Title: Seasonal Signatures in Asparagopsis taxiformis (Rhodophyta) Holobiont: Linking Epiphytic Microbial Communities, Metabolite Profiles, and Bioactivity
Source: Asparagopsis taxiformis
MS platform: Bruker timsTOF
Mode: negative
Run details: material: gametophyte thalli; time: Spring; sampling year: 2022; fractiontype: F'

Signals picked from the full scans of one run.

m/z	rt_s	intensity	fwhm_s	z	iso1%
172.9108	392	1.1e3	13	-	-
423.2387	393	2.4e3	23	-	-
293.2118	393	1.0e3	4	-	-
734.9548	394	2.9e3	15	-	-
377.1972	394	2.9e3	16	-	-
309.2072	394	2.5e3	36	-	-
301.1449	394	1.7e3	5	-	-
437.2180	395	3.4e3	7	-	-
357.2062	395	2.4e3	12	-	-
423.2027	395	2.3e3	6	-	-
764.5039	396	4.1e3	7	-	-
220.9281	396	4.0e3	8	-	-
760.5074	396	3.5e3	7	-	-
524.7430	396	2.9e3	8	-	-
766.5010	396	2.2e3	9	-	-
297.2075	396	2.0e3	20	-	-
295.1553	396	1.5e3	13	-	-
362.9095	397	4.0e3	8	-	-
360.9122	397	2.7e3	9	-	-
602.6712	397	2.3e3	9	-	-
622.9927	397	2.2e3	9	-	-
473.0730	397	2.0e3	11	-	-
566.6944	397	1.6e3	10	-	-
428.8027	397	1.4e3	4	-	-
145.0507	398	4.3e3	7	-	-
333.2072	398	3.3e3	27	-	-
425.1576	398	3.1e3	6	-	-
480.9707	398	2.8e3	5	-	-
513.0771	398	2.8e3	12	-	-
326.9242	398	2.0e3	15	-	-
271.2076	398	2.0e3	8	-	-
115.0400	398	1.8e3	7	-	-
624.9926	398	1.8e3	4	-	-
253.1449	398	1.6e3	39	-	-
572.5032	398	1.5e3	5	-	-
330.9202	399	2.1e3	15	-	-
347.1864	399	1.5e3	13	-	-
127.0400	399	1.3e3	8	-	-
328.9219	401	3.4e3	19	-	-
350.2337	401	2.1e3	8	-	-
